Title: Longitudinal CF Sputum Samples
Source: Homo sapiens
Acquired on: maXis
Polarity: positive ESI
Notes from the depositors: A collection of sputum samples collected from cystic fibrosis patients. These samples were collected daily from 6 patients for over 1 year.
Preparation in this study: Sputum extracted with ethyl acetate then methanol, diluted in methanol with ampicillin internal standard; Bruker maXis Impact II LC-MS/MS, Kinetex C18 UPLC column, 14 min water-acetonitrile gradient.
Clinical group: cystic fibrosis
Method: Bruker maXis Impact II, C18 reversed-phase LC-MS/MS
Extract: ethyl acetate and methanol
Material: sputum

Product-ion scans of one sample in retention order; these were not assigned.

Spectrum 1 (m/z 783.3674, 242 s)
159.0949,6.3%
183.1500,37.9%
205.0942,7.3%
211.1445,28.7%
212.1500,5.5%
215.1394,5.5%
241.0811,8.0%
258.1174,6.9%
302.1219,7.8%
318.1831,8.6%
369.1399,64.8%
370.1425,15.5%
415.2308,100.0%
416.2362,22.1%
466.1908,52.9%
467.1891,6.3%
551.2848,28.4%
579.2727,22.6%

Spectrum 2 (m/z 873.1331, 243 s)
263.1407,11.0%
279.1325,100.0%
447.2260,11.9%
464.2125,13.8%
476.2480,11.2%
544.2831,18.4%
557.3078,24.8%
627.3445,15.0%
641.3514,12.4%
660.3745,10.7%
661.3867,16.4%
756.3428,11.4%
835.4383,13.5%
869.6052,10.9%
870.3790,19.2%
871.3911,22.7%
871.4796,17.2%
873.1280,37.2%

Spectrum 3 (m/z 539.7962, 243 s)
118.0895,12.3%
129.1047,19.0%
173.1291,23.3%
189.1244,13.5%
201.1221,12.6%
212.1037,54.8%
229.1529,10.3%
263.1389,51.7%
264.1412,10.3%
297.1548,100.0%
298.1585,14.8%
325.1512,71.5%
325.1850,53.2%
410.2351,12.2%
438.2344,22.6%
453.2450,45.1%
454.2471,13.4%
524.2764,16.3%

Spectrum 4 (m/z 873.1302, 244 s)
279.1336,100.0%
280.1350,28.0%
458.2397,19.4%
476.2630,9.2%
557.3126,26.3%
559.2709,9.4%
643.2399,11.1%
659.3531,10.7%
675.3345,9.1%
692.7206,9.3%
783.7108,9.3%
835.4374,11.5%
867.8728,9.2%
868.1960,13.9%
869.1440,10.4%
870.3817,75.2%
871.3925,34.2%
873.1314,39.9%

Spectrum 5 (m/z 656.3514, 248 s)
120.0837,47.7%
145.0635,17.8%
203.1373,24.9%
230.0779,73.8%
231.0872,33.0%
344.1405,20.4%
349.1488,57.5%
350.1534,28.1%
359.1409,16.1%
375.1999,16.7%
377.1430,100.0%
378.1496,16.9%
472.2827,26.0%
490.2300,28.0%
557.3346,20.1%
593.3641,33.7%
654.3120,21.7%
656.3510,26.9%

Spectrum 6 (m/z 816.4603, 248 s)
229.1528,19.2%
272.1794,33.2%
297.1523,21.5%
300.1636,19.7%
315.1622,26.2%
410.2368,25.3%
428.2475,38.0%
456.2231,18.8%
501.2456,23.0%
517.2953,29.8%
586.3275,29.1%
587.3345,19.1%
596.3183,42.7%
614.3268,45.4%
630.3824,18.3%
699.4114,18.4%
727.4137,31.9%
816.4678,100.0%

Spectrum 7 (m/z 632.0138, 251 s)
86.1001,7.6%
129.1061,10.1%
159.0922,21.5%
173.0922,8.6%
183.1072,9.4%
187.1068,8.6%
201.1292,10.3%
229.1251,7.6%
229.1539,33.7%
247.1163,9.1%
253.1664,11.1%
316.1446,13.5%
381.1477,8.6%
386.2234,8.4%
599.0289,7.7%
620.0210,9.3%
630.2960,7.8%
632.0145,100.0%

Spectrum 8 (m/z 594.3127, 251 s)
86.0997,12.4%
120.0847,48.3%
129.1103,25.5%
131.0693,14.0%
173.0946,23.8%
173.1299,35.5%
200.1390,14.3%
201.0911,15.1%
201.1245,100.0%
212.1361,17.6%
215.1363,20.5%
227.1733,16.9%
279.1716,15.6%
316.1518,75.8%
317.1582,28.3%
339.1922,15.3%
378.1995,15.0%
567.7643,15.1%

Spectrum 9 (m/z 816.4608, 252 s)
272.1776,34.4%
297.1592,17.2%
300.1685,27.9%
315.1642,36.6%
410.2373,15.1%
428.2483,33.3%
483.2365,16.0%
501.2409,32.5%
502.2508,15.1%
517.3000,12.1%
568.3215,12.0%
586.3295,18.2%
596.3203,15.5%
614.3265,34.4%
615.3251,14.0%
699.4192,13.9%
727.4243,13.6%
816.4562,100.0%

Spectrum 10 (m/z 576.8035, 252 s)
120.0835,64.4%
121.0869,9.4%
201.1256,10.1%
219.1484,100.0%
227.1773,6.7%
229.1186,9.2%
230.0767,7.1%
247.1422,47.9%
248.1436,7.6%
288.2027,12.6%
300.1542,12.0%
329.1451,6.8%
362.2112,9.1%
417.2480,7.4%
564.3134,35.2%
566.3036,6.3%
574.7987,7.1%
576.8041,30.5%

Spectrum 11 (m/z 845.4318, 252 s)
415.2514,61.3%
416.2517,10.2%
562.3375,16.7%
705.2705,13.4%
730.3622,10.3%
730.8444,8.3%
778.3905,9.7%
786.8793,11.5%
787.4001,10.7%
842.8755,10.8%
842.9321,17.2%
843.1247,32.9%
843.3741,59.6%
843.4614,12.0%
843.6217,74.4%
843.7905,11.4%
843.8801,34.0%
845.4261,100.0%

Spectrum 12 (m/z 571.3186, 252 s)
86.1002,24.0%
87.1061,18.7%
129.1038,55.8%
136.0758,31.9%
145.0766,12.9%
159.0906,16.0%
166.0880,16.1%
187.1069,13.1%
199.1791,14.6%
227.1736,25.1%
229.1526,26.0%
242.1978,13.3%
245.1246,13.9%
258.1461,100.0%
265.1549,15.0%
343.2275,17.5%
380.1447,12.7%
538.7781,13.6%

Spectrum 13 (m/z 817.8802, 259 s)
120.0833,50.3%
187.1458,74.8%
215.1472,61.0%
247.1870,28.3%
276.1327,37.0%
424.2027,27.2%
445.2568,35.1%
608.8097,25.8%
638.6500,39.9%
726.2670,35.4%
740.1243,29.2%
766.4171,27.2%
781.8812,34.7%
806.1521,31.7%
813.3827,36.0%
813.6131,37.4%
815.9732,25.8%
817.8776,100.0%

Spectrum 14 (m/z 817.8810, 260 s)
101.0721,13.6%
120.0843,40.3%
121.0895,19.4%
185.0914,13.7%
187.1488,70.2%
215.1385,55.4%
260.1183,12.5%
301.1580,11.1%
553.3032,15.3%
777.0992,11.5%
785.3774,11.7%
811.3903,11.6%
813.3687,12.1%
813.6251,14.3%
814.1350,11.3%
815.4053,13.8%
816.1264,14.2%
817.8801,100.0%

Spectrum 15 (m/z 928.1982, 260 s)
584.3191,10.7%
622.0212,10.9%
623.8018,11.0%
732.0809,10.9%
794.7762,11.2%
845.5016,13.2%
849.3412,15.2%
862.0821,12.1%
866.7685,10.6%
913.9005,13.3%
920.1898,12.7%
924.0077,17.6%
925.0084,18.6%
925.4979,77.2%
926.0158,35.7%
926.3795,12.2%
926.4979,32.9%
928.2029,100.0%

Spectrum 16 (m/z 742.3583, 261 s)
120.0798,16.8%
136.0791,21.3%
187.1142,21.3%
229.1216,27.3%
229.1540,20.3%
246.0876,18.5%
415.2108,17.8%
468.2419,20.3%
628.7280,17.7%
680.8069,21.8%
688.0612,17.6%
722.9390,41.8%
725.3426,20.2%
731.8811,22.5%
734.3647,22.5%
739.3727,20.8%
740.0553,17.6%
742.3571,100.0%

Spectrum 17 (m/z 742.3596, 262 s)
86.0991,18.4%
120.0840,21.1%
173.1284,14.9%
203.0722,15.2%
246.0912,18.0%
431.1995,15.4%
564.3090,16.3%
678.3458,22.0%
722.7496,16.8%
722.9607,16.5%
731.1561,14.7%
733.5485,23.5%
734.1444,18.1%
739.1022,17.5%
739.3558,20.7%
740.4033,18.7%
740.7941,14.7%
742.3578,100.0%

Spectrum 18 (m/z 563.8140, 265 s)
86.0981,48.7%
159.0917,40.4%
166.0986,37.4%
173.1289,46.3%
197.1275,41.6%
201.1192,48.1%
229.1207,38.6%
239.1132,38.0%
245.1920,39.5%
294.1423,70.6%
296.1501,40.4%
302.1472,61.7%
302.1694,100.0%
312.1480,74.2%
379.2332,47.8%
397.2425,57.3%
449.2445,65.9%
510.7910,43.3%

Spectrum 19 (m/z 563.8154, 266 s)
86.1003,31.3%
118.0900,25.0%
120.0845,24.5%
129.1060,24.0%
173.1301,74.5%
197.1308,62.6%
198.1362,39.6%
201.1202,25.6%
245.1285,26.7%
254.1622,49.4%
284.1587,53.5%
302.1693,100.0%
312.1556,62.7%
351.7007,72.1%
379.2325,34.4%
397.2462,49.0%
407.2253,52.0%
408.2437,41.2%

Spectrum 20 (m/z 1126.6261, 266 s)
168.0794,6.4%
177.0741,6.0%
207.1420,7.2%
389.2150,6.7%
590.8635,6.8%
603.5327,6.5%
758.3571,5.8%
797.8782,6.5%
905.4186,9.9%
952.8215,8.3%
1028.0569,5.8%
1032.7058,6.5%
1123.5011,7.5%
1123.6243,7.7%
1123.8424,8.1%
1124.1863,9.3%
1124.8153,6.6%
1126.6252,100.0%

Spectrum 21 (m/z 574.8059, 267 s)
102.0562,8.8%
145.0627,9.6%
195.1056,10.0%
197.1331,9.4%
212.1422,9.1%
215.1375,8.7%
227.1425,9.0%
229.1532,10.8%
324.6818,9.0%
372.1871,8.7%
385.2233,11.0%
407.2351,10.0%
432.9333,8.5%
450.6995,8.7%
465.9689,8.4%
517.2720,9.1%
525.2698,27.1%
574.8026,100.0%

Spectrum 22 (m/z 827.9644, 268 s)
316.1565,23.5%
318.1471,32.3%
323.1705,18.0%
430.2375,17.2%
472.2144,16.7%
475.2589,22.1%
500.2758,20.9%
552.3277,14.6%
614.3276,17.0%
615.3447,18.3%
714.3741,14.8%
729.3845,17.8%
730.3901,15.2%
733.3760,18.7%
762.4164,43.1%
763.4265,20.5%
776.3765,15.0%
827.9662,100.0%

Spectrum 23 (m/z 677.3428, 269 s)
120.0834,61.8%
157.0649,26.7%
174.0902,31.0%
202.0818,65.9%
219.1458,18.3%
321.1519,26.5%
331.1408,20.3%
332.1351,25.7%
349.1500,95.4%
350.1530,28.2%
417.2473,19.0%
448.2179,43.4%
564.3141,58.6%
565.3146,21.4%
577.3075,21.5%
668.8370,21.3%
669.3320,19.8%
677.3428,100.0%

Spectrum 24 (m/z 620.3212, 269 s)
120.0831,13.0%
129.1077,7.1%
207.1131,100.0%
208.1176,20.5%
215.1418,7.0%
235.1086,52.4%
236.1099,9.7%
288.2002,12.5%
302.1545,9.8%
329.1403,15.6%
334.1763,27.6%
397.2055,9.2%
417.2378,8.0%
503.2690,10.6%
540.0148,8.6%
564.3105,36.5%
565.3144,9.8%
620.3267,35.7%

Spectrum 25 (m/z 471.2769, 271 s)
117.0735,7.9%
120.0816,21.1%
204.0426,7.8%
229.1531,100.0%
233.1629,17.6%
234.0989,9.6%
243.1585,9.4%
269.1559,7.9%
273.1103,8.6%
316.1666,10.1%
317.1262,15.2%
329.1282,9.5%
341.2130,11.5%
357.1280,8.3%
374.1475,10.0%
403.2052,8.0%
408.7146,9.0%
442.2153,8.9%

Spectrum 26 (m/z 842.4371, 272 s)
187.1448,19.9%
229.1538,42.3%
276.1339,52.9%
389.2092,22.3%
420.2242,18.9%
449.1761,18.9%
602.2488,19.6%
646.8140,27.3%
669.7575,18.6%
741.1087,18.7%
746.0281,18.7%
759.8903,29.4%
760.3959,20.6%
822.4253,23.7%
832.8420,23.9%
833.0782,20.4%
840.4337,18.9%
842.4246,100.0%

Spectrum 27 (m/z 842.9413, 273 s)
204.0905,4.5%
276.1345,14.8%
279.1707,16.1%
389.2255,12.2%
536.2750,5.2%
680.3278,12.5%
703.3546,8.3%
703.8596,7.2%
704.3478,5.1%
705.3934,4.7%
746.4027,4.7%
759.9012,17.4%
760.4064,16.6%
761.3976,9.8%
777.3794,4.0%
833.9224,5.1%
839.4621,5.1%
842.9384,100.0%

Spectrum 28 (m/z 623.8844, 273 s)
181.0627,3.7%
187.1471,36.2%
197.1386,4.2%
215.1384,12.0%
243.1388,4.4%
284.1947,4.6%
341.2210,3.6%
369.2141,4.2%
408.8825,3.9%
537.6183,4.1%
552.7986,4.2%
553.8857,4.2%
569.3266,4.7%
593.5320,3.6%
615.6566,3.9%
620.6796,3.8%
622.0297,100.0%
622.1360,9.6%

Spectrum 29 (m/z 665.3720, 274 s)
86.1003,11.5%
110.0790,9.6%
120.0818,18.9%
136.0802,9.8%
173.1281,100.0%
187.1416,11.1%
201.1215,27.5%
202.1256,13.4%
212.0997,13.0%
229.1558,20.7%
288.1524,9.9%
428.2835,29.2%
442.2601,9.0%
554.6580,9.8%
591.3558,21.7%
646.8547,9.1%
659.0272,13.0%
659.3604,11.5%

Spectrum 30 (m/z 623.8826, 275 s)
86.0985,3.4%
129.1044,4.5%
159.0887,3.9%
181.0992,5.4%
185.0954,4.9%
187.1447,46.4%
215.1368,12.5%
229.1537,3.6%
329.1853,5.1%
339.1660,4.6%
357.1772,3.6%
369.2051,3.5%
383.7171,3.2%
434.4468,3.9%
483.5432,3.4%
598.3989,3.2%
618.5272,3.9%
622.0289,100.0%

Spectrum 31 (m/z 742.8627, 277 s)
104.0554,10.6%
235.1120,7.7%
246.0910,34.1%
288.2034,9.9%
315.1118,12.3%
333.1233,20.2%
334.1247,8.3%
417.2431,7.9%
435.1722,8.9%
462.1836,9.7%
463.1688,8.8%
480.1909,9.9%
564.3105,29.6%
565.3231,9.7%
579.2521,11.0%
733.8612,8.5%
734.3525,14.2%
742.8608,100.0%

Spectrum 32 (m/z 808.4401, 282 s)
167.0839,9.0%
211.1434,10.0%
229.1561,100.0%
317.1854,9.1%
328.1587,14.0%
553.2569,8.9%
578.9574,8.9%
587.7861,9.9%
645.8555,10.3%
660.8275,9.4%
691.7471,9.4%
698.4498,8.7%
699.4518,9.0%
709.7261,8.9%
731.8320,9.4%
797.7410,10.3%
805.2560,10.6%
806.3952,16.0%

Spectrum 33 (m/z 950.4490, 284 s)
187.0708,4.3%
187.1200,4.8%
316.1491,4.2%
436.1834,4.7%
689.9201,4.2%
703.3793,4.4%
819.3447,4.3%
860.9393,4.7%
875.2397,5.0%
884.4205,4.2%
897.9283,4.9%
941.4583,4.9%
941.9551,6.9%
942.4349,5.9%
946.8005,4.5%
947.9460,4.7%
948.2057,5.5%
950.4459,100.0%

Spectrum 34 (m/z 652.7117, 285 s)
120.0853,16.6%
159.0936,22.4%
212.1040,16.1%
229.1558,100.0%
246.0850,17.8%
345.1591,27.7%
359.1726,30.4%
371.2386,13.7%
442.2614,23.9%
472.2607,23.9%
473.2614,13.6%
509.2675,19.8%
554.3024,13.0%
571.3267,36.2%
594.3569,13.6%
602.1110,12.8%
622.3473,19.3%
623.3434,13.6%

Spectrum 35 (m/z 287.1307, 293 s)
165.0707,58.5%
166.0782,100.0%
167.0835,27.7%
184.0916,4.6%
193.0923,3.2%
201.0473,40.8%
202.0506,15.9%
203.0391,7.8%
223.9834,4.1%
251.1127,3.3%
281.0781,4.3%

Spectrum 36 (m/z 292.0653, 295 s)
123.0023,8.1%
124.0089,4.1%
124.9993,3.4%
128.0656,4.8%
129.0712,13.9%
158.9774,100.0%
159.9810,7.9%
160.9744,46.7%
162.0245,2.8%
205.0970,2.9%

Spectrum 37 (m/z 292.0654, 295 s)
103.0600,2.0%
123.0013,6.1%
128.0638,5.8%
129.0715,13.1%
158.9781,100.0%
159.9811,7.1%
160.9748,67.4%
162.0233,2.2%
205.1008,3.3%
225.0444,2.5%

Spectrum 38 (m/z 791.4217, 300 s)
136.1273,9.4%
185.0967,8.5%
203.1431,9.9%
222.1162,11.9%
492.2696,11.0%
603.5312,10.1%
605.5448,100.0%
606.5471,43.0%
607.5449,10.4%
643.5709,11.4%
715.8975,8.6%
756.9216,10.6%
761.6541,12.5%
782.3676,8.4%
786.9006,9.1%
789.0351,8.9%
789.7792,12.0%
791.4136,63.9%

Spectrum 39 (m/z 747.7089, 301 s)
104.0533,9.7%
201.0705,20.6%
229.0637,8.2%
246.0926,69.6%
333.1245,24.3%
462.1721,8.9%
480.1922,17.8%
481.1914,10.1%
579.2548,10.8%
587.3223,9.5%
660.3694,9.3%
704.3630,13.1%
717.3915,17.6%
741.3680,14.1%
741.7065,20.3%
742.0341,25.6%
742.3763,14.5%
747.7115,100.0%

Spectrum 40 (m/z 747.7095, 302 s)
104.0566,15.1%
229.0641,6.9%
246.0909,51.9%
333.1219,25.1%
349.1482,8.0%
435.1711,11.9%
436.1764,7.9%
452.1946,9.2%
462.1773,15.5%
480.1866,11.1%
522.2979,7.1%
579.2568,8.8%
660.3512,6.8%
703.3749,18.6%
741.3665,8.9%
741.7106,14.2%
742.0289,13.1%
747.7051,100.0%

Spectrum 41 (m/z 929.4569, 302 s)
127.0869,3.6%
129.0694,4.5%
184.0729,4.2%
345.1884,5.5%
564.3318,7.8%
652.3096,4.0%
661.3338,3.6%
677.3935,6.7%
703.6422,5.1%
760.3620,4.1%
788.8790,3.6%
804.7114,3.9%
835.9417,4.0%
907.4687,7.0%
919.8545,3.7%
920.4331,3.9%
927.6919,5.2%
929.4551,100.0%

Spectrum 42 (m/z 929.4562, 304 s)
120.0834,4.6%
260.1758,4.5%
288.2037,8.8%
289.1906,4.1%
325.1041,4.2%
345.1825,6.7%
373.1873,5.9%
408.2333,5.2%
417.2389,5.7%
505.2381,4.9%
564.3026,5.5%
618.2651,10.1%
748.3806,4.2%
847.1203,4.8%
906.4483,8.0%
920.4203,8.0%
927.6871,7.4%
929.4558,100.0%

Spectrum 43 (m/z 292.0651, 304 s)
123.0015,5.5%
128.0644,7.5%
129.0715,12.5%
158.9776,100.0%
159.9816,8.2%
160.9747,59.8%
161.9785,2.1%
162.0237,2.2%
205.1020,3.1%

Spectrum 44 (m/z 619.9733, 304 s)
120.0829,25.1%
136.0755,27.9%
175.0915,42.3%
203.0889,24.5%
208.1189,25.5%
215.1368,36.2%
235.1068,24.0%
243.1395,25.3%
260.1020,30.4%
275.0373,100.0%
277.0318,37.7%
308.0835,25.1%
373.1810,26.4%
476.2202,36.0%
477.9877,25.5%
522.9548,30.6%
564.3071,69.8%
578.3203,26.2%

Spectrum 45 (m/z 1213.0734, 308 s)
135.0176,8.0%
275.0393,100.0%
277.0358,26.3%
279.1598,8.4%
292.0633,21.1%
337.2701,10.2%
379.1928,8.2%
449.2156,8.4%
589.8147,8.1%
778.3393,8.3%
821.4308,9.1%
922.0103,22.2%
967.5126,9.4%
1033.4833,10.0%
1048.4143,7.8%
1071.4249,7.9%
1162.6554,7.8%
1190.6429,12.7%

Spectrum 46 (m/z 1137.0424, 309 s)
168.0657,7.6%
204.0929,8.1%
274.0876,6.7%
277.1762,6.6%
387.1122,8.0%
547.2759,7.5%
607.5378,7.0%
657.2209,7.5%
689.4736,6.7%
813.9188,6.6%
964.1514,9.1%
968.1603,6.6%
1062.3153,7.3%
1099.0726,7.0%
1134.5740,7.2%
1134.9066,10.9%
1135.2660,10.7%
1137.0358,100.0%

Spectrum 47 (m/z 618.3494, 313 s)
129.1024,87.8%
187.0627,53.8%
275.0340,100.0%
281.1585,58.9%
306.0759,66.0%
368.4498,54.8%
378.9955,54.8%
427.1805,56.3%
436.9940,52.8%
460.2965,49.8%
461.7101,64.0%
477.9853,52.3%
535.1934,57.9%
577.3402,65.0%
586.6201,51.3%
601.3218,55.9%
606.8419,56.3%
613.3043,99.0%

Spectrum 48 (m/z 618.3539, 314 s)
155.1226,75.8%
160.9892,51.7%
168.0219,59.3%
229.1501,100.0%
231.1736,77.5%
276.0394,73.6%
277.0406,95.6%
295.2011,72.5%
337.1039,95.1%
366.9608,55.5%
371.6919,72.0%
454.2694,54.4%
457.7441,53.9%
487.9555,53.3%
499.0553,52.7%
503.7841,63.2%
566.3375,53.9%
582.7213,65.9%

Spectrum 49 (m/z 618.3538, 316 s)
84.0876,22.4%
86.0980,22.9%
132.1041,17.7%
185.1666,25.6%
213.1595,28.5%
227.1743,22.3%
231.1680,100.0%
232.1724,32.0%
233.1668,17.2%
234.1289,18.7%
258.1061,24.2%
390.1964,22.0%
397.2592,19.0%
503.2732,20.9%
503.7795,20.9%
518.2670,24.5%
519.2162,27.1%
616.5925,17.9%

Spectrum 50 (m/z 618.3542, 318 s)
84.0890,46.0%
86.0975,70.7%
120.0862,66.3%
136.0790,100.0%
168.1471,41.3%
188.1030,44.0%
199.1777,44.4%
213.1540,50.4%
231.1715,58.7%
308.0755,45.6%
449.9911,42.8%
473.7510,44.8%
501.2080,51.6%
504.2834,66.3%
519.2216,52.8%
558.3474,44.4%
600.9584,42.1%
603.6932,46.4%

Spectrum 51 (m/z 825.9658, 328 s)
129.1035,13.8%
242.1865,12.6%
262.1252,12.9%
306.1507,18.2%
390.1757,23.9%
434.2398,56.7%
451.2294,13.3%
547.3201,64.6%
548.3431,14.7%
598.7527,12.0%
646.3962,33.6%
673.9063,12.9%
698.4519,12.9%
710.8949,11.8%
759.4754,27.1%
760.4916,16.7%
779.3732,20.9%
825.9667,100.0%

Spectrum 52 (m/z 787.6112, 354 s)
184.0747,18.9%
267.2774,3.3%
297.1214,3.3%
339.2898,5.6%
341.3035,4.8%
352.2858,7.0%
383.1984,3.4%
526.3104,7.4%
602.5250,3.7%
603.5304,23.9%
604.5307,7.9%
605.5483,100.0%
606.5484,43.5%
612.8022,3.3%
720.2132,3.9%
757.6075,3.3%
785.5832,5.6%
787.6218,3.4%

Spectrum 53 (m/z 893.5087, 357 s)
229.1551,100.0%
230.1600,13.0%
435.7213,6.9%
585.3237,11.9%
600.3382,9.1%
629.5462,11.7%
640.3558,11.2%
698.4139,14.5%
735.9238,6.8%
753.0289,8.7%
771.9155,9.4%
785.4164,11.4%
792.4404,9.9%
807.4395,6.8%
848.9456,8.6%
849.4674,12.1%
849.9764,10.5%
868.5250,14.5%

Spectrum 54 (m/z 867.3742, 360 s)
129.1088,4.0%
135.0021,2.8%
142.1253,3.2%
149.0611,2.5%
277.1559,2.5%
322.1851,2.8%
437.1868,4.8%
438.2034,2.6%
451.1688,2.7%
453.1663,100.0%
454.1701,29.1%
455.1677,12.5%
456.1712,2.9%
603.5616,2.7%
605.5477,4.8%
683.9135,3.4%
731.0917,3.0%
837.3925,2.7%

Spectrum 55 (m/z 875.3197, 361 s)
120.0872,5.1%
187.1427,6.1%
217.1490,4.8%
264.2684,6.0%
282.2768,21.7%
301.2953,6.9%
339.2927,5.6%
437.1928,100.0%
438.1958,27.5%
439.2021,6.0%
444.3218,16.8%
462.3387,18.9%
549.5168,5.0%
597.0370,8.6%
733.9695,5.5%
766.3813,5.6%
789.7313,4.9%
872.8971,6.0%

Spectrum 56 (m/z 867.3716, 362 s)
86.1008,3.2%
120.0829,2.7%
137.1287,2.9%
159.0920,2.7%
187.1127,2.7%
272.1670,3.8%
437.1887,13.3%
453.1670,100.0%
454.1685,25.1%
455.1660,9.2%
457.2235,3.2%
590.2917,3.5%
604.5395,3.7%
605.5430,4.2%
639.2285,2.7%
704.3466,2.8%
751.5608,3.1%
865.6456,3.3%

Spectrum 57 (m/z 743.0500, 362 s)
99.0960,8.4%
184.0757,64.7%
186.1227,10.7%
203.1053,10.0%
208.1409,11.4%
355.2348,9.2%
386.1588,8.2%
388.1206,8.6%
437.1928,100.0%
438.1964,18.1%
439.2037,9.8%
453.1523,9.1%
495.7757,8.8%
603.5331,31.6%
604.5402,12.5%
605.5494,14.6%
629.3394,8.9%
681.0170,9.2%

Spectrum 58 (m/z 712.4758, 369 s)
84.0847,7.8%
136.0783,39.6%
175.0584,7.5%
191.1852,8.8%
209.1086,8.8%
209.1881,7.4%
250.2512,9.0%
280.2659,100.0%
281.2622,28.8%
282.2693,9.4%
298.2754,8.6%
328.3414,7.2%
355.2306,7.2%
403.7080,7.0%
419.2264,13.9%
423.1948,6.7%
437.1920,41.7%
607.4009,6.7%

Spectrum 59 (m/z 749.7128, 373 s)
184.0741,100.0%
216.0987,14.6%
249.1653,50.0%
277.1529,52.3%
361.2708,75.8%
362.2732,26.3%
385.2772,15.1%
387.2880,24.2%
390.2748,42.6%
392.2909,50.7%
437.1884,16.4%
485.2808,19.4%
605.5437,64.7%
606.5444,40.1%
609.5281,24.2%
746.6081,67.8%
747.5147,16.1%
749.7130,16.2%

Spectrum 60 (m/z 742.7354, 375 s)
135.0049,10.6%
138.0543,17.6%
173.0924,10.2%
184.0740,100.0%
199.1813,10.5%
242.1500,15.8%
249.1607,12.5%
277.1577,11.8%
383.1654,10.1%
468.2334,10.2%
516.2633,15.7%
587.5308,11.9%
601.5101,20.6%
603.5331,82.4%
604.5449,18.6%
605.5446,45.3%
628.6563,11.1%
735.0432,11.3%
